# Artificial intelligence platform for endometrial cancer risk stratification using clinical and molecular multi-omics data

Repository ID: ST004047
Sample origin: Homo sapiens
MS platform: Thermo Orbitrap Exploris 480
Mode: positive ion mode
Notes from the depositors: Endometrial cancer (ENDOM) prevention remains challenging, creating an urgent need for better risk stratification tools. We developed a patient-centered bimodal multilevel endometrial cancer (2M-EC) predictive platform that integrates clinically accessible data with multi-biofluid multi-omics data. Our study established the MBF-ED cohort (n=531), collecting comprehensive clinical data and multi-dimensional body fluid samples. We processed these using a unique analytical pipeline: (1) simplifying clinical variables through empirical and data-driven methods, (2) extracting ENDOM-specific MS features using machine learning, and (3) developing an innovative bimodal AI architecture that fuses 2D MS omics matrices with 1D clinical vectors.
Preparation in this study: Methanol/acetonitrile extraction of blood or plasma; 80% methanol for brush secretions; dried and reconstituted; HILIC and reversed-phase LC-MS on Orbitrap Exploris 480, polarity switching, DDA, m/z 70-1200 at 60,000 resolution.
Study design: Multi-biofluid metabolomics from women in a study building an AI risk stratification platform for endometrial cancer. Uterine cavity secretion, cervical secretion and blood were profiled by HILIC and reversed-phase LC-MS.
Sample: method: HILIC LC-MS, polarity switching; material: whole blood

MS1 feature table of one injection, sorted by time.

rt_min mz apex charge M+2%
3.92 291.070 3.4e6 1 -
3.92 308.185 1.3e6 1 -
3.92 212.139 1.3e6 - -
3.92 111.055 8.4e5 - -
3.92 286.140 5.5e5 - -
3.93 360.274 5.0e6 1 -
3.94 806.569 2.6e6 1 -
3.94 810.600 1.2e6 1 -
3.94 804.551 6.8e5 1 -
3.94 558.318 5.1e5 - -
3.95 782.569 4.4e6 1 -
3.95 274.202 2.8e6 1 -
3.95 85.029 2.1e6 - -
3.95 536.335 1.9e6 - -
3.95 786.600 1.7e6 1 -
3.95 760.581 1.7e6 1 -
3.95 780.552 1.3e6 - -
3.95 808.583 1.2e6 1 -
3.95 526.350 5.7e5 - -
3.95 552.291 5.1e5 - -
3.96 227.128 2.1e6 1 -
3.96 538.350 2.1e6 1 -
3.97 240.102 5.7e6 1 -
3.97 159.028 9.6e5 - -
3.99 550.290 4.7e6 1 -
3.99 267.132 1.5e6 1 -
3.99 475.243 1.2e6 - -
3.99 453.143 8.0e5 1 30
3.99 245.150 7.4e5 - -
4.00 299.139 5.1e6 1 -
4.00 158.154 1.5e6 1 -
4.00 243.134 1.2e6 - -
4.00 158.129 9.8e5 - -
4.00 221.129 6.9e5 - -
4.02 74.097 3.4e6 - -
4.02 84.044 1.7e6 - -
4.02 128.071 1.1e6 - -
4.02 186.113 9.6e5 - -
4.02 316.141 5.1e5 - -
4.03 615.245 1.0e6 - -
4.04 180.102 1.1e6 - -
4.04 83.060 9.2e5 - -
4.04 136.062 6.9e5 - -
4.05 84.044 3.8e6 1 -
4.05 248.092 2.9e6 1 -
4.05 247.108 1.7e6 - -
4.05 301.118 1.6e6 1 -
4.05 302.102 1.4e6 1 -
4.05 169.134 1.2e6 1 15
4.05 288.254 1.1e6 - -
4.05 302.196 9.8e5 - -
4.05 136.076 9.6e5 - -
4.05 206.118 8.3e5 1 -
4.05 91.054 7.8e5 - -
4.05 235.108 7.2e5 - -
4.05 355.263 7.1e5 1 -
4.05 430.270 7.0e5 1 -
4.05 147.076 6.3e5 - -
4.05 163.050 6.1e5 - -
4.05 316.096 6.0e5 - -
4.05 819.510 5.4e5 2 -
4.05 263.110 5.1e5 - -
4.06 330.227 2.0e6 1 -
4.06 362.151 1.3e6 - -
4.06 84.081 6.3e5 - -
4.08 284.186 3.6e6 1 -
4.08 129.066 1.7e6 - -
4.08 309.082 1.1e6 - -
4.08 468.362 1.0e6 1 -
4.08 325.056 9.3e5 1 -
4.09 285.135 4.0e6 1 -
4.09 512.353 1.8e6 1 -
4.09 402.285 6.8e5 1 -
4.10 212.139 4.3e6 1 -
4.10 210.124 1.5e6 1 -
4.10 99.092 1.4e6 - -
4.10 203.049 1.2e6 - -
4.10 114.128 6.6e5 - -
4.11 288.160 1.5e6 1 -
4.11 510.336 8.2e5 1 -
4.11 480.213 7.4e5 1 -
4.13 272.186 2.5e6 1 -
4.13 201.112 5.8e5 - -
4.14 85.029 1.1e6 - -
4.14 484.302 6.6e5 - -
4.15 114.066 3.8e6 - -
4.15 484.321 2.2e6 1 -
4.15 464.192 2.1e6 1 -
4.15 99.092 2.0e6 1 -
4.15 100.022 2.0e6 - -
4.15 328.212 1.5e6 1 -
4.15 440.330 9.9e5 1 -
4.15 187.144 5.5e5 - -
4.15 334.133 5.5e5 - -
4.16 185.165 2.5e6 1 -
4.16 220.108 1.9e6 - -
4.16 464.218 8.1e5 1 -
4.16 588.366 5.1e5 1 -
4.18 160.133 2.2e6 1 -
4.19 688.345 5.7e5 1 -
